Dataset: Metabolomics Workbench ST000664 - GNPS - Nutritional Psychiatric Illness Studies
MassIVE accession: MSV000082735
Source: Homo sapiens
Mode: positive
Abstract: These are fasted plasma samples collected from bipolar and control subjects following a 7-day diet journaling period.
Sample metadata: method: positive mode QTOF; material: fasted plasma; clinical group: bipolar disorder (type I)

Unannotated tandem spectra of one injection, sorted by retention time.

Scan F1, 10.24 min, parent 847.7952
574.491 | 100.0%; 550.490 | 96.7%; 576.505 | 87.9%; 549.487 | 71.8%; 548.475 | 62.8%
602.523 | 62.7%; 573.488 | 62.1%; 575.503 | 53.6%; 547.472 | 39.1%; 830.731 | 33.7%
601.519 | 27.2%; 552.508 | 17.3%; 578.523 | 10.9%; 551.504 | 9.6%

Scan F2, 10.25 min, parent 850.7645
850.765 | 100.0%; 576.503 | 16.7%; 577.507 | 14.0%; 550.488 | 13.6%; 551.493 | 11.8%
552.497 | 11.2%; 575.498 | 10.7%; 578.511 | 9.7%; 549.483 | 8.6%; 574.486 | 7.4%
553.502 | 6.8%; 579.518 | 6.5%; 548.476 | 5.2%; 573.483 | 4.9%

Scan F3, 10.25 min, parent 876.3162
577.510 | 100.0%; 578.512 | 92.8%; 576.505 | 70.0%; 601.510 | 66.9%; 602.513 | 66.9%
858.750 | 48.8%; 575.493 | 35.7%; 600.504 | 28.2%; 603.521 | 27.3%; 579.521 | 18.8%
604.525 | 15.5%; 574.491 | 11.0%; 859.753 | 10.2%; 580.523 | 4.8%

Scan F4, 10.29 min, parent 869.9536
572.570 | 100.0%; 811.596 | 91.5%; 575.501 | 74.5%; 855.741 | 68.0%; 572.474 | 65.6%
599.503 | 62.7%; 570.567 | 43.7%; 811.608 | 41.7%; 602.537 | 35.9%; 597.493 | 35.8%
549.491 | 25.7%; 239.236 | 22.6%; 811.642 | 20.8%; 577.523 | 17.6%

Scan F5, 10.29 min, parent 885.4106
580.830 | 100.0%; 563.503 | 91.5%; 564.505 | 72.8%; 867.832 | 66.2%; 581.833 | 60.4%
612.884 | 51.3%; 868.750 | 48.4%; 587.499 | 37.5%; 599.497 | 32.7%; 600.505 | 31.7%
866.839 | 27.9%; 588.510 | 22.8%; 590.518 | 21.7%; 611.509 | 20.6%

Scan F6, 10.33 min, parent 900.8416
601.510 | 100.0%; 603.524 | 94.7%; 883.763 | 90.1%; 602.520 | 86.3%; 600.505 | 80.5%
605.539 | 32.9%; 604.536 | 30.5%; 599.501 | 30.0%; 627.524 | 19.9%; 577.509 | 14.8%
626.521 | 14.2%; 576.506 | 14.2%; 865.751 | 12.4%; 575.499 | 7.1%

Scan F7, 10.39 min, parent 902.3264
902.319 | 100.0%; 597.860 | 65.8%; 613.890 | 35.7%; 579.523 | 24.6%; 602.516 | 20.2%
580.528 | 16.9%; 884.764 | 15.4%; 578.518 | 14.7%; 601.514 | 13.9%; 603.521 | 12.6%
604.530 | 11.9%; 628.522 | 11.3%; 627.524 | 10.2%; 577.507 | 5.7%

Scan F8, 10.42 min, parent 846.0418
549.494 | 100.0%; 573.484 | 54.1%; 547.471 | 47.0%; 787.615 | 42.8%; 575.498 | 41.4%
546.551 | 39.2%; 577.526 | 31.1%; 827.708 | 27.7%; 601.498 | 20.4%; 600.516 | 18.7%
828.801 | 18.2%; 827.676 | 17.2%; 550.503 | 16.4%; 547.450 | 14.4%

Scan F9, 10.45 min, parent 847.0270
549.486 | 100.0%; 573.486 | 92.6%; 575.502 | 84.9%; 547.469 | 56.7%; 601.517 | 48.4%
829.721 | 13.0%; 551.502 | 8.6%; 577.510 | 5.9%; 547.568 | 4.4%; 844.099 | 4.1%
546.569 | 3.7%; 263.240 | 3.3%; 189.160 | 2.6%; 579.550 | 2.6%

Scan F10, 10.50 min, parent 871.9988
575.502 | 100.0%; 574.596 | 89.3%; 599.504 | 73.1%; 572.577 | 72.2%; 369.353 | 54.7%
855.727 | 34.0%; 574.489 | 30.8%; 600.609 | 26.4%; 813.620 | 24.5%; 601.509 | 23.2%
577.526 | 22.7%; 576.492 | 22.7%; 854.814 | 20.1%; 252.267 | 17.1%

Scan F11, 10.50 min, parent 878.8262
578.514 | 100.0%; 579.521 | 98.6%; 604.528 | 83.6%; 577.508 | 69.6%; 580.527 | 68.7%
605.530 | 66.7%; 603.527 | 55.7%; 581.531 | 38.7%; 576.504 | 28.4%; 861.775 | 23.8%
602.521 | 18.0%; 606.544 | 5.9%; 875.969 | 4.8%; 843.758 | 3.6%

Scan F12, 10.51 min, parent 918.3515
613.890 | 100.0%; 918.348 | 80.8%; 612.885 | 21.7%; 614.897 | 21.4%; 611.890 | 2.7%
915.404 | 1.6%; 615.898 | 1.4%
